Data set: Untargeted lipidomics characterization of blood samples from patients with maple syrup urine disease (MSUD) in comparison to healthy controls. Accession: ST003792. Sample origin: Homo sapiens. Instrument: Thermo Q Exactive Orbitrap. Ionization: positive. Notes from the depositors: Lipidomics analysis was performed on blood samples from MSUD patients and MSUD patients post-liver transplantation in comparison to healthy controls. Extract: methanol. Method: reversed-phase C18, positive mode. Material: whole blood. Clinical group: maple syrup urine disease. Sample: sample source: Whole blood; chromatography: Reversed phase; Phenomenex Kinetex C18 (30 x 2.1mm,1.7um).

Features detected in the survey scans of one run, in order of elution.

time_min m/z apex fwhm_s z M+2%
0.48 364.065 3.2e4 18 - -
0.48 183.098 3.2e4 48 - -
0.48 206.027 2.6e4 16 - -
0.48 425.136 2.6e4 18 - -
0.48 241.154 2.1e4 21 - -
0.48 344.972 2.1e4 9 - -
0.48 297.146 2.0e4 16 - -
0.48 325.141 1.9e4 16 - -
0.51 266.966 1.6e5 36 - -
0.51 551.144 1.6e5 5 1 -
0.51 341.070 1.1e5 5 - -
0.51 614.161 9.4e4 23 - -
0.51 186.079 6.5e4 84 - -
0.51 499.114 5.7e4 5 - -
0.51 349.017 4.2e4 44 - -
0.51 283.094 3.7e4 17 - -
0.51 534.282 3.7e4 8 - -
0.51 327.120 3.7e4 18 - -
0.51 391.102 3.5e4 15 - -
0.51 350.058 3.3e4 19 - -
0.51 431.205 2.9e4 5 - -
0.51 373.322 2.8e4 23 - -
0.51 570.280 2.7e4 5 - -
0.51 275.125 2.6e4 22 - -
0.51 287.125 2.5e4 16 - -
0.51 441.261 2.0e4 12 - -
0.51 143.055 1.9e4 55 - -
0.51 427.095 1.7e4 9 - -
0.53 570.246 2.0e5 8 1 -
0.53 281.138 1.7e5 13 1 -
0.53 516.331 1.7e5 6 1 -
0.53 500.300 1.5e5 6 1 -
0.53 474.284 1.1e5 6 - -
0.53 535.170 7.4e4 6 - -
0.53 206.077 6.5e4 43 - -
0.53 544.363 5.2e4 5 - -
0.53 344.279 4.8e4 5 - -
0.53 397.201 4.2e4 13 - -
0.53 604.206 3.3e4 6 - -
0.53 135.081 3.0e4 13 - -
0.53 295.117 2.9e4 13 - -
0.53 305.127 2.8e4 13 - -
0.53 479.163 2.8e4 5 - -
0.53 566.226 2.4e4 8 - -
0.53 335.125 1.8e4 25 - -
0.53 184.045 1.8e4 43 - -
0.53 364.964 1.4e4 14 - -
0.55 381.251 9.9e4 6 - -
0.55 346.009 8.3e4 65 - -
0.55 307.083 6.5e4 19 - -
0.55 343.295 5.2e4 5 - -
0.55 166.051 4.0e4 43 - -
0.55 366.961 1.7e4 6 - -
0.55 367.151 1.7e4 16 - -
0.57 312.159 2.1e5 6 1 -
0.57 350.115 8.7e4 6 1 -
0.57 189.052 7.7e4 25 - -
0.57 195.101 6.7e4 5 - -
0.57 231.099 6.2e4 22 - -
0.57 839.352 5.9e4 5 - -
0.57 352.224 4.8e4 5 - -
0.57 500.277 3.7e4 10 - -
0.57 299.139 2.6e4 9 - -
0.57 428.037 2.5e4 26 - -
0.57 204.123 2.0e4 68 - -
0.57 370.212 2.0e4 5 - -
0.57 329.209 1.7e4 14 - -
0.57 365.136 1.7e4 13 - -
0.57 353.136 1.4e4 10 - -
0.57 307.167 1.3e4 9 - -
0.59 367.238 1.8e5 5 1 -
0.59 434.207 9.0e4 6 - -
0.59 404.219 8.4e4 7 - -
0.59 279.232 7.8e4 12 - -
0.59 333.182 6.1e4 8 1 -
0.59 319.226 2.4e4 23 - -
0.59 169.037 1.7e4 16 - -
0.59 385.162 1.2e4 5 - -
0.61 295.226 1.2e5 9 1 -
0.61 445.246 1.2e5 7 1 -
0.61 277.216 8.0e4 9 - -
0.61 474.298 6.0e4 5 - -
0.61 405.204 3.8e4 22 - -
0.61 317.209 2.4e4 9 - -
0.61 261.110 2.1e4 21 - -
0.63 158.165 7.2e4 21 - -
0.63 487.280 2.7e4 7 - -
0.63 246.101 1.3e4 13 - -
0.66 378.240 1.6e5 8 1 -
0.66 370.295 5.3e4 7 - -
0.66 467.183 5.0e4 8 - -
0.66 172.152 4.3e4 136 - -
0.66 283.144 2.1e4 5 - -
0.66 480.308 2.0e4 12 - -
0.68 283.121 5.4e4 8 - -
0.68 303.232 5.2e4 12 - -
0.68 185.082 4.5e4 78 - -
0.68 202.129 3.0e4 74 - -
0.68 407.138 2.9e4 5 - -
0.68 224.063 2.7e4 5 - -
